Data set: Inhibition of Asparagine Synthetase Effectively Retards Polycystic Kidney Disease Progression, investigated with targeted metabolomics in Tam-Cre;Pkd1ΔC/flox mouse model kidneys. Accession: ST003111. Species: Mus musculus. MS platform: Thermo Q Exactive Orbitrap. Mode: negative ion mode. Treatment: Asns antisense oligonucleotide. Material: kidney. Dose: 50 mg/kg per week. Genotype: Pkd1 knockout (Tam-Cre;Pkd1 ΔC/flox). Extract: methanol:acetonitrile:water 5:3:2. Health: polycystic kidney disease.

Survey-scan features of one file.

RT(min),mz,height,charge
0.91,134.895,1.9e5,-
0.91,94.981,1.0e5,-
0.92,177.968,1.1e5,-
0.92,89.024,3.6e5,-
0.93,109.041,1.2e5,-
0.95,75.009,3.8e5,-
0.95,68.014,3.0e5,-
0.95,109.041,1.3e5,-
0.95,121.030,1.0e5,-
0.95,85.004,1.0e5,-
0.97,178.051,2.0e5,-
0.97,164.072,1.1e5,-
0.97,187.010,3.0e5,-
0.98,134.895,2.0e5,-
0.98,117.929,1.1e5,1
0.98,121.030,9.8e4,-
0.99,178.051,4.2e5,-
0.99,95.025,7.9e4,-
1.00,89.024,3.2e5,-
1.00,164.072,1.7e5,-
1.00,121.030,1.0e5,-
1.01,187.010,3.2e5,-
1.01,267.074,1.9e5,1
1.01,158.082,1.3e5,1
1.02,72.009,1.4e5,-
1.02,85.004,1.3e5,-
1.02,74.025,2.3e5,-
1.03,109.041,1.5e5,-
1.04,126.965,4.9e5,-
1.04,80.917,4.1e5,-
1.04,326.088,8.6e4,1
1.05,182.046,1.4e5,-
1.05,121.030,1.3e5,-
1.05,127.001,3.3e5,-
1.05,89.024,2.9e5,-
1.06,106.041,1.5e5,1
1.06,85.004,1.3e5,-
1.06,188.986,1.2e5,-
1.06,136.052,6.8e4,-
1.06,82.030,6.8e4,-
1.06,74.025,2.4e5,-
1.07,95.025,1.0e5,-
1.07,121.030,1.1e5,-
1.07,66.010,7.8e4,-
1.07,234.976,3.7e5,-
1.07,220.960,1.5e5,-
1.08,112.986,2.1e5,-
1.08,97.041,1.6e5,1
1.08,177.968,1.5e5,-
1.08,75.009,3.3e5,-
1.09,202.987,8.5e4,-
1.10,188.986,2.2e5,-
1.10,85.004,1.3e5,-
1.11,174.955,1.0e5,-
1.11,182.046,4.0e5,-
1.11,127.001,3.1e5,-
1.11,75.009,3.1e5,-
1.11,235.974,2.7e5,-
1.11,236.971,1.5e5,-
1.11,92.025,1.2e5,-
1.11,65.015,1.1e5,-
1.11,91.004,7.9e4,-
1.12,134.895,1.8e5,-
1.12,109.041,1.6e5,-
1.12,136.892,6.9e4,-
1.12,78.919,3.8e5,-
1.13,87.009,7.9e4,-
1.13,127.001,2.9e5,-
1.14,121.030,1.0e5,-
1.14,85.004,1.4e5,-
1.15,94.981,9.5e4,-
1.15,246.038,7.0e4,1
1.16,120.032,1.2e5,-
1.16,277.976,2.5e5,1
1.16,121.030,9.8e4,-
1.16,134.061,8.6e4,-
1.18,126.965,4.9e5,-
1.18,89.024,2.8e5,-
1.19,75.009,4.1e5,-
1.19,98.025,3.3e5,-
1.19,113.036,1.7e5,-
1.19,92.025,1.2e5,-
1.19,84.009,7.1e4,-
1.19,136.052,6.7e4,-
1.19,78.919,3.9e5,-
1.19,99.020,1.4e5,-
1.20,85.004,1.5e5,-
1.20,308.078,9.3e4,1
1.20,72.009,1.6e5,-
1.22,112.986,2.1e5,-
1.24,115.051,2.8e5,1
1.24,74.025,2.6e5,-
1.24,127.001,3.0e5,-
1.25,120.032,1.1e5,-
1.26,121.030,9.0e4,-
1.26,112.986,1.9e5,-
1.27,182.046,5.1e5,-
1.27,74.025,2.6e5,-
1.27,103.004,1.1e5,-
1.27,189.007,7.2e4,-
1.28,192.067,8.9e4,-
1.28,127.001,2.8e5,-
1.28,172.994,2.7e5,-
1.29,201.026,3.9e5,-
1.29,85.004,1.5e5,-
1.29,158.979,7.6e4,-
1.30,94.981,9.4e4,-
1.30,203.023,6.7e4,-
1.31,187.010,4.8e5,-
1.31,74.025,2.7e5,-
1.31,112.986,1.9e5,-
1.31,121.030,9.1e4,-
1.32,116.929,8.1e5,-
1.32,86.025,1.8e5,-
1.32,109.041,1.3e5,-
1.33,116.035,9.2e4,-
1.34,112.986,2.1e5,-
1.34,177.968,1.4e5,-
1.34,192.067,1.4e5,-
1.35,85.004,1.5e5,-
1.35,189.990,1.2e5,-
1.35,121.030,9.1e4,-
1.36,89.024,2.5e5,-
1.36,72.993,1.1e5,-
1.36,114.020,7.5e4,-
1.37,92.025,9.6e4,-
1.38,121.030,1.0e5,-
1.38,190.982,7.7e4,-
1.39,120.032,1.1e5,-
1.39,98.025,2.8e5,-
1.39,101.024,1.2e5,-
1.39,103.015,6.5e4,-
1.39,192.067,1.7e5,-
1.40,89.024,2.7e5,-
1.40,74.025,2.7e5,-
1.40,85.004,1.6e5,-
1.40,78.919,3.9e5,-
1.40,103.004,1.3e5,-
1.42,192.067,1.7e5,-
1.43,72.009,1.5e5,-
1.43,86.025,1.5e5,-
1.43,85.004,1.5e5,-
1.44,75.009,3.7e5,-
1.45,97.041,1.5e5,-
1.45,121.030,8.9e4,-
1.47,78.919,3.6e5,-
1.47,127.001,3.0e5,-
1.47,217.018,1.3e5,1
1.48,74.025,2.6e5,1
1.48,89.024,2.5e5,-
1.48,147.959,9.6e4,-
1.48,121.030,1.1e5,-
1.50,72.009,1.4e5,-
1.51,101.024,1.2e5,1
1.51,109.041,1.1e5,-
1.51,74.025,2.7e5,-
1.52,93.021,8.7e4,-
1.52,121.030,9.4e4,-
1.54,112.986,1.9e5,-
1.55,194.906,2.5e5,-
1.55,112.986,2.2e5,-
1.55,134.895,1.6e5,-
1.55,101.024,1.1e5,-
1.55,117.929,9.9e4,-
1.55,192.067,4.7e5,1
1.55,72.009,1.4e5,-
1.56,74.025,2.5e5,-
1.57,103.004,1.2e5,-
1.57,89.024,2.6e5,-
1.57,127.001,3.0e5,-
1.58,68.014,2.6e5,-
1.58,89.024,2.6e5,-
1.59,172.994,2.0e5,-
1.59,132.923,7.6e4,-
1.60,78.919,3.9e5,-
1.61,112.986,2.0e5,-
1.62,103.004,1.3e5,-
1.62,78.919,3.9e5,-
1.62,97.041,1.4e5,1
1.62,101.024,1.3e5,1
1.62,117.929,9.7e4,-
1.62,121.030,9.3e4,-
1.62,116.035,8.1e4,-
1.64,112.986,2.5e5,-
1.65,121.030,9.4e4,-
1.65,83.025,7.8e5,-
1.65,115.051,2.6e5,-
1.65,283.082,2.4e5,1
1.66,103.004,1.3e5,-
1.68,83.025,7.9e5,-
1.68,75.009,3.7e5,1
1.69,101.024,1.2e5,-
1.70,78.919,3.9e5,-
1.71,68.014,2.5e5,-
1.72,121.030,1.0e5,-
1.72,187.098,9.3e4,-
1.72,158.979,1.1e5,-
1.73,163.953,6.5e4,-
1.74,443.167,3.2e5,1
1.74,86.025,1.5e5,-
1.74,457.183,8.9e4,-
1.74,308.117,8.8e4,-
1.74,336.073,7.8e4,-
1.75,230.013,5.1e5,1
1.75,89.024,2.8e5,-
1.75,106.041,2.8e5,-
1.75,68.014,2.6e5,-
1.75,334.133,2.4e5,1
1.75,227.997,1.7e5,-
1.75,109.041,1.7e5,-
1.75,520.086,1.7e5,2
1.75,371.135,1.6e5,-
1.75,97.041,1.5e5,-
1.75,177.968,1.5e5,-
1.75,341.088,1.3e5,-
1.75,206.082,1.2e5,-
1.75,95.025,9.9e4,-
1.75,275.104,7.1e4,-
1.75,91.030,6.6e4,-
1.75,329.103,6.5e4,-
1.75,295.130,5.5e5,1
1.75,365.197,3.7e5,1
1.75,401.182,3.6e5,1
1.75,207.994,2.1e5,-
1.75,188.972,1.2e5,-
1.75,258.044,6.5e4,-
1.75,404.193,7.1e5,1
1.75,230.997,4.0e5,-
1.75,429.083,3.4e5,-
1.75,242.049,1.9e5,-
1.75,272.060,1.7e5,-
1.75,247.028,1.6e5,-
1.75,221.958,1.4e5,-
1.75,278.107,1.2e5,-
1.75,214.108,9.7e4,-
1.75,415.161,9.0e4,-
1.75,91.004,8.8e4,-
1.75,236.093,7.0e4,-
1.75,175.098,6.9e4,-
1.76,433.114,6.5e5,1
1.76,200.995,3.6e5,-
1.76,172.098,2.5e5,-
1.76,271.070,2.2e5,-
1.76,325.093,1.9e5,-
1.76,227.140,1.9e5,-
1.76,317.124,1.8e5,-
1.76,345.155,1.6e5,-
1.76,218.997,1.5e5,-
1.76,726.358,1.4e5,-
1.76,304.122,1.2e5,-
1.76,375.166,1.2e5,-
1.76,273.098,9.9e4,-
1.76,347.135,9.7e4,-
1.76,124.052,8.1e4,-
1.76,277.068,7.2e4,-
1.76,399.166,3.2e5,1
1.76,79.957,2.1e5,-
1.76,430.208,1.2e5,-
1.76,210.994,1.2e5,-
1.76,96.960,8.7e4,-
1.76,110.036,7.6e4,-
1.76,207.942,6.8e4,-
1.77,243.992,6.7e5,-
1.77,213.002,2.7e5,-
1.77,445.078,2.6e5,-
1.77,403.197,1.8e5,1
1.77,279.990,1.6e5,-
1.77,201.113,1.3e5,-
1.77,291.054,1.1e5,-
1.77,135.045,8.3e4,-
1.77,212.999,7.8e4,-
1.77,262.112,7.3e4,-
1.77,79.957,6.9e4,-
1.77,387.202,7.8e5,1
1.77,245.012,4.2e5,-
1.77,243.171,3.9e5,1
1.77,477.177,3.7e5,-
1.77,447.093,2.2e5,-
1.77,275.096,2.1e5,-
1.77,353.034,2.1e5,-
1.77,175.025,2.0e5,-
1.77,219.124,1.9e5,-
1.77,266.140,1.6e5,-
1.77,433.208,1.6e5,-
1.77,113.024,1.5e5,-
1.77,317.034,1.3e5,-
1.77,199.098,1.3e5,-
1.77,301.039,1.3e5,-
1.77,248.093,1.1e5,-
1.77,321.156,1.1e5,-
1.77,205.108,7.3e4,-
1.77,259.119,6.9e4,-
1.78,383.171,4.7e5,1
1.78,365.085,3.5e5,-
1.78,242.140,3.1e5,-
1.78,186.114,3.1e5,-
1.78,245.093,1.1e5,-
1.78,352.143,1.1e5,-
1.78,317.197,9.4e4,-
1.78,347.171,8.4e4,-
1.78,307.176,7.9e4,-
1.78,289.166,3.0e5,1
1.78,261.124,3.0e5,-
1.78,293.016,2.5e5,-
1.78,261.134,2.4e5,-
1.78,306.138,2.3e5,-
1.78,216.124,2.1e5,-
1.78,361.151,1.8e5,-
1.78,179.065,1.5e5,-
1.78,379.213,1.4e5,-
1.78,121.029,1.4e5,-
1.78,259.028,1.2e5,-
1.78,377.197,1.2e5,-
1.78,729.364,9.0e4,-
1.78,292.123,7.6e4,-
1.78,389.218,6.8e4,-
1.78,122.025,6.7e4,-
1.78,198.114,6.5e4,-
1.78,647.832,6.4e4,-
1.79,83.025,6.6e5,-
1.79,326.088,5.4e5,-
1.79,203.002,4.9e5,-
1.79,435.224,3.3e5,1
1.79,320.154,2.9e5,-
1.79,253.018,2.7e5,-
1.79,157.087,1.8e5,-
1.79,575.271,1.6e5,-
1.79,277.166,1.5e5,-
1.79,449.109,1.4e5,-
1.79,419.192,1.3e5,-
1.79,334.133,1.3e5,-
1.79,391.198,1.3e5,-
1.79,171.048,1.1e5,-
1.79,293.064,5.8e5,-
1.79,433.114,5.3e5,-
1.79,336.149,5.1e5,-
1.79,473.145,3.9e5,-
1.79,357.141,3.3e5,-
1.79,186.073,2.7e5,-
1.79,345.171,2.6e5,-
1.79,318.138,2.3e5,-
1.79,351.166,2.3e5,-
1.79,193.080,2.3e5,-
1.79,300.135,2.2e5,-
1.79,365.182,2.1e5,-
1.79,277.156,1.8e5,-
1.79,200.129,1.7e5,-
1.79,425.182,1.5e5,-
1.79,324.001,1.5e5,-
1.79,378.159,1.2e5,-
1.79,309.101,1.1e5,-
1.79,351.218,1.1e5,-
1.79,389.145,1.0e5,-
1.79,530.279,9.8e4,-
1.79,447.224,9.2e4,-
1.79,327.145,8.5e4,-
1.79,389.182,8.4e4,-
1.79,246.992,8.3e4,-
1.79,427.197,7.5e4,-
1.79,203.129,7.0e4,-
1.79,371.157,6.9e5,-
1.79,168.989,5.8e5,-
1.79,381.101,5.2e5,-
1.79,271.155,4.3e5,1
1.79,329.161,3.7e5,-
1.79,391.125,3.6e5,-
1.79,296.082,3.6e5,-
1.79,365.034,3.5e5,-
1.79,212.979,3.5e5,-
1.79,373.151,3.3e5,-
1.79,347.208,3.1e5,-
1.79,290.143,2.4e5,1
1.79,363.166,2.2e5,-
1.79,305.161,2.1e5,-
1.79,405.140,1.7e5,-
1.79,159.103,1.3e5,-
1.79,274.112,1.2e5,-
1.79,183.103,1.2e5,-
1.79,375.131,1.1e5,-
1.79,286.166,1.1e5,-
1.79,348.149,1.0e5,-
1.79,346.133,9.8e4,-
1.79,319.140,9.4e4,-
1.79,507.224,9.4e4,-
1.79,481.208,9.2e4,-
1.79,225.113,9.0e4,-
1.79,255.124,7.3e4,-
1.79,461.239,7.3e4,-
1.80,356.104,5.3e5,-
1.80,537.234,4.6e5,1
1.80,385.172,4.6e5,1
1.80,445.208,4.4e5,1
1.80,199.007,4.2e5,-
1.80,587.217,3.9e5,-
1.80,287.150,3.0e5,-
1.80,316.122,2.9e5,-
1.80,399.188,2.4e5,-
1.80,251.969,2.3e5,-
1.80,134.047,1.8e5,-
1.80,200.088,1.5e5,-
